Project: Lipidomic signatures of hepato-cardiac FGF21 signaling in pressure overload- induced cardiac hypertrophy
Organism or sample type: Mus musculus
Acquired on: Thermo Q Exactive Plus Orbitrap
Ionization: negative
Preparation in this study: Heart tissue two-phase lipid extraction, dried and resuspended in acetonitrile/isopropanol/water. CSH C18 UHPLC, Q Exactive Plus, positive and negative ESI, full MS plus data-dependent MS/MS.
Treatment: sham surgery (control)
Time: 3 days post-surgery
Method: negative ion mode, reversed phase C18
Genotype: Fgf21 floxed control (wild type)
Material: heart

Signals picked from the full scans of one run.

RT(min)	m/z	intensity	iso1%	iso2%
7.01	202.939	7.0e4	-	-
7.02	820.424	1.4e5	-	-
7.02	399.010	1.2e5	-	-
7.02	262.995	1.0e5	-	-
7.02	920.565	1.0e5	-	-
7.02	395.016	9.7e4	-	-
7.02	383.016	9.2e4	-	-
7.02	689.045	8.5e4	-	-
7.02	611.034	8.4e4	-	-
7.02	397.031	8.1e4	-	-
7.02	842.547	7.9e4	-	-
7.02	192.988	7.8e4	-	-
7.02	214.993	7.5e4	-	-
7.02	541.031	7.3e4	-	-
7.02	176.997	7.2e4	-	-
7.02	307.002	7.1e4	-	-
7.02	185.006	6.7e4	-	-
7.02	489.038	6.2e4	-	-
7.02	187.941	6.2e4	-	-
7.03	449.007	1.0e5	-	-
7.03	200.118	9.4e4	-	-
7.03	647.053	9.2e4	-	-
7.03	609.020	8.6e4	-	-
7.03	507.028	8.3e4	-	-
7.03	499.021	8.3e4	-	-
7.03	451.040	8.2e4	-	-
7.03	465.019	8.0e4	-	-
7.03	212.910	7.9e4	-	-
7.03	477.018	7.9e4	-	-
7.03	162.998	7.8e4	-	-
7.03	561.038	7.8e4	-	-
7.03	411.010	7.7e4	-	-
7.03	154.991	7.1e4	-	-
7.03	595.060	6.3e4	-	-
7.05	291.007	1.3e5	-	-
7.05	821.427	1.2e5	-	-
7.05	966.555	9.6e4	-	-
7.05	629.025	9.5e4	-	-
7.05	786.567	8.7e4	-	-
7.05	515.015	8.6e4	-	-
7.05	541.051	8.5e4	-	-
7.05	605.064	8.4e4	-	-
7.05	305.023	8.0e4	-	-
7.05	615.046	7.5e4	-	-
7.05	283.021	6.7e4	-	-
7.05	483.009	6.6e4	-	-
7.05	633.038	6.5e4	-	-
7.05	289.011	6.4e4	-	-
7.05	217.009	6.4e4	-	-
7.06	580.495	1.5e5	53	-
7.06	495.029	1.2e5	-	-
7.06	363.029	1.1e5	-	-
7.06	1001.506	1.0e5	-	-
7.06	471.009	8.6e4	-	-
7.06	527.015	8.6e4	-	-
7.06	605.027	7.5e4	-	-
7.06	353.025	6.9e4	-	-
7.07	559.041	9.7e4	-	-
7.07	457.031	9.2e4	-	-
7.07	293.176	8.5e4	-	-
7.07	202.996	8.5e4	-	-
7.07	221.004	8.4e4	-	-
7.07	194.988	7.7e4	-	-
7.07	395.035	7.3e4	-	-
7.07	635.054	7.3e4	-	-
7.07	645.058	6.3e4	-	-
7.08	331.023	1.0e5	-	-
7.08	691.042	9.8e4	-	-
7.08	258.901	8.8e4	-	-
7.08	543.046	8.1e4	-	-
7.08	491.017	6.6e4	-	-
7.10	886.456	1.9e5	65	-
7.10	413.026	1.1e5	-	-
7.10	230.988	8.0e4	-	-
7.10	407.035	7.9e4	-	-
7.10	918.460	7.4e4	-	-
7.10	857.515	6.8e4	-	-
7.11	832.551	1.4e5	-	-
7.11	787.799	9.3e4	-	-
7.11	332.999	8.0e4	-	-
7.11	579.028	7.6e4	-	-
7.11	569.024	7.5e4	-	-
7.11	505.012	6.8e4	-	-
7.12	845.450	2.3e5	-	-
7.12	936.455	1.7e5	-	-
7.12	503.016	1.1e5	-	-
7.12	285.001	9.9e4	-	-
7.12	641.045	9.9e4	-	-
7.12	655.024	8.1e4	-	-
7.13	267.010	1.2e5	-	-
7.13	659.037	1.0e5	-	-
7.13	583.040	9.3e4	-	-
7.13	220.984	8.4e4	-	-
7.13	391.025	7.7e4	-	-
7.13	300.992	7.3e4	-	-
7.13	607.023	6.9e4	-	-
7.14	497.025	1.2e5	-	-
7.14	643.041	1.1e5	-	-
7.14	471.029	9.3e4	-	-
7.14	297.163	8.6e4	-	-
